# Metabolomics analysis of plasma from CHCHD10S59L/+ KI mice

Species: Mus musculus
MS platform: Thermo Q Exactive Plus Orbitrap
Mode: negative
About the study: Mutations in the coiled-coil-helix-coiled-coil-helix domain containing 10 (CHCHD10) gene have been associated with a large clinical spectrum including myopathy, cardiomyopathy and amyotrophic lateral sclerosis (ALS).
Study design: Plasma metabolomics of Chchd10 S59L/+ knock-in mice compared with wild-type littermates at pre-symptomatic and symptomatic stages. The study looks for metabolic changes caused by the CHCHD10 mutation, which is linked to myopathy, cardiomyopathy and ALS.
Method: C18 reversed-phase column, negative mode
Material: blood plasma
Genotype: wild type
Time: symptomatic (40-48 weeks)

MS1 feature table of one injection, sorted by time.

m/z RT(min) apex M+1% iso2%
279.128 14.01 3.5e5 - -
421.227 14.01 2.8e5 - -
342.873 14.01 1.8e5 - -
429.195 14.01 1.7e5 - -
514.894 14.02 1.0e6 11 -
265.148 14.02 9.2e5 18 -
535.386 14.02 7.9e5 45 -
221.947 14.02 5.2e5 - -
304.914 14.02 4.8e5 - -
380.191 14.02 4.4e5 37 -
224.129 14.02 4.1e5 - -
417.341 14.02 3.8e5 36 -
549.402 14.02 3.7e5 - -
401.310 14.02 3.4e5 - -
512.416 14.02 3.1e5 - -
718.857 14.02 2.8e5 - -
370.146 14.02 2.7e5 - -
365.247 14.02 2.6e5 - -
275.169 14.02 2.6e5 - -
325.148 14.02 2.4e5 - -
441.253 14.02 2.4e5 - -
323.190 14.02 2.3e5 - -
243.947 14.02 2.0e5 - -
786.844 14.02 1.9e5 - -
724.873 14.02 1.8e5 - -
246.887 14.02 1.8e5 - -
385.315 14.02 1.8e5 - -
115.039 14.02 1.8e5 - -
391.289 14.02 1.0e6 24 -
520.911 14.02 9.7e5 12 -
309.175 14.02 7.4e5 - -
582.882 14.02 7.2e5 17 -
588.899 14.02 5.7e5 - -
146.960 14.02 5.4e5 - -
516.281 14.02 5.2e5 41 -
650.869 14.02 4.6e5 - -
396.892 14.02 4.0e5 100 -
294.954 14.02 3.8e5 - -
327.164 14.02 3.3e5 - -
656.886 14.02 3.3e5 - -
327.127 14.02 3.1e5 - -
293.180 14.02 3.0e5 - -
644.852 14.02 2.9e5 - -
118.932 14.02 2.8e5 - -
307.159 14.02 2.7e5 28 -
75.007 14.02 2.6e5 - -
439.202 14.02 2.5e5 - -
407.284 14.02 2.3e5 - -
641.476 14.02 2.2e5 - -
417.305 14.02 1.8e5 - -
194.924 14.02 1.7e5 - -
97.930 14.02 5.0e5 - -
192.928 14.02 4.0e5 - -
508.877 14.02 3.7e5 - -
328.904 14.02 3.3e5 - -
489.363 14.02 3.3e5 44 -
433.336 14.02 2.6e5 - -
149.027 14.02 2.1e5 - -
458.376 14.02 1.8e5 - -
159.978 14.02 1.7e5 - -
132.942 14.03 1.1e6 - -
226.966 14.03 6.4e5 - -
256.156 14.03 4.7e5 16 -
576.864 14.03 2.7e5 - -
164.927 14.03 2.7e5 - -
171.946 14.03 2.6e5 - -
249.964 14.03 2.6e5 - -
159.946 14.03 2.2e5 - -
806.218 14.03 2.1e5 43 -
550.405 14.03 2.1e5 - -
431.320 14.03 2.0e5 - -
325.275 14.03 2.0e5 - -
389.273 14.03 1.8e5 - -
145.923 14.03 5.4e5 - -
362.941 14.03 4.2e5 - -
173.926 14.03 3.9e5 - -
440.890 14.03 3.5e5 - -
372.902 14.03 3.3e5 - -
101.923 14.03 3.3e5 - -
119.034 14.03 2.8e5 - -
114.989 14.03 2.4e5 - -
134.921 14.03 2.2e5 - -
225.061 14.03 2.2e5 - -
306.920 14.03 2.2e5 - -
712.840 14.03 2.1e5 - -
136.891 14.03 2.0e5 - -
336.856 14.03 1.8e5 - -
334.907 14.03 1.7e5 - -
485.397 14.05 1.0e6 26 -
650.260 14.05 9.6e5 31 -
134.894 14.05 5.0e5 - -
690.400 14.05 3.7e5 44 -
146.997 14.05 2.4e5 - -
449.201 14.05 2.1e5 - -
719.251 14.05 1.9e5 - -
786.235 14.05 1.9e5 - -
130.983 14.05 1.8e5 - -
692.415 14.05 1.7e5 - -
571.343 14.05 5.0e5 38 -
338.271 14.05 1.7e5 - -
555.351 14.06 8.2e5 - -
401.291 14.06 3.8e5 27 -
417.263 14.06 2.9e5 27 -
187.941 14.06 2.3e5 - -
644.243 14.06 2.1e5 - -
718.248 14.06 4.9e5 - -
299.260 14.06 3.0e5 32 -
732.409 14.07 5.3e5 36 -
622.335 14.07 4.2e5 - -
744.294 14.07 2.6e5 - -
802.562 14.07 2.0e5 - -
556.353 14.07 1.9e5 - -
800.396 14.07 1.8e5 - -
184.915 14.09 3.1e5 - -
100.932 14.09 2.8e5 - -
623.338 14.09 2.0e5 - -
89.023 14.10 9.4e5 - -
341.143 14.10 6.8e5 21 -
271.228 14.10 5.9e5 - -
313.275 14.10 2.5e5 24 -
370.146 14.10 2.0e5 - -
575.139 14.10 1.8e5 - -
592.363 14.11 9.4e5 - -
285.208 14.11 5.9e5 13 -
371.176 14.11 1.7e5 - -
241.217 14.11 3.4e5 - -
309.205 14.11 2.0e5 23 -
115.906 14.11 2.0e5 - -
176.960 14.11 1.8e5 - -
593.367 14.12 2.7e5 - -
441.313 14.12 1.7e5 40 -
313.239 14.13 4.4e5 19 -
794.446 14.13 1.9e5 73 -
114.933 14.13 7.0e5 - -
299.223 14.14 3.0e5 26 -
593.167 14.15 2.9e5 29 -
456.162 14.15 2.7e5 34 -
373.239 14.15 2.4e5 - -
661.154 14.15 2.3e5 - -
667.171 14.15 2.1e5 41 -
283.244 14.15 2.0e5 - -
514.167 14.15 1.8e5 39 -
531.196 14.15 1.0e6 26 6
655.475 14.15 5.4e5 46 -
677.456 14.15 5.1e5 54 -
525.179 14.15 4.4e5 34 -
745.444 14.15 2.8e5 58 -
475.164 14.15 2.6e5 23 35
822.567 14.15 2.3e5 58 -
457.318 14.15 1.8e5 31 -
726.458 14.15 1.1e6 44 13
457.192 14.15 8.3e5 28 -
599.184 14.15 4.1e5 38 -
115.932 14.15 3.0e5 - -
694.431 14.16 5.1e5 36 -
631.475 14.16 2.8e5 38 -
850.597 14.16 1.8e5 - -
653.457 14.17 2.8e5 50 -
569.166 14.17 2.0e5 - -
451.164 14.17 1.8e5 - -
367.265 14.17 1.7e5 - -
480.310 14.17 7.0e5 28 -
433.191 14.17 5.6e5 29 -
507.196 14.17 4.3e5 34 -
403.159 14.18 9.4e5 28 6
526.352 14.18 6.7e5 35 -
501.179 14.18 3.1e5 32 -
629.456 14.18 2.5e5 - -
575.184 14.18 2.2e5 - -
594.341 14.18 1.7e5 - -
690.436 14.18 2.7e5 - -
117.918 14.19 1.1e6 - -
697.444 14.19 1.7e5 59 -
299.260 14.19 7.0e5 20 -
419.317 14.19 4.9e5 27 -
401.291 14.19 4.2e5 30 -
281.240 14.20 4.6e5 - -
477.179 14.20 9.6e5 24 -
551.184 14.20 7.2e5 25 -
649.444 14.20 6.6e5 52 11
377.164 14.20 4.4e5 21 -
785.419 14.20 2.6e5 43 -
704.416 14.20 2.5e5 42 -
779.402 14.20 2.0e5 - -
424.156 14.20 1.8e5 - -
658.392 14.20 1.8e5 49 -
661.400 14.20 1.7e5 - -
117.918 14.21 1.1e6 - -
325.239 14.21 6.1e5 21 -
643.426 14.21 4.9e5 45 17
717.432 14.21 3.9e5 58 18
711.414 14.21 3.7e5 42 -
429.159 14.21 2.1e5 - -
687.158 14.21 1.9e5 40 -
581.456 14.21 5.8e5 41 -
559.474 14.21 4.7e5 38 -
466.167 14.22 2.9e5 - -
545.167 14.23 5.2e5 28 -
408.161 14.23 3.3e5 - -
619.171 14.23 3.1e5 - -
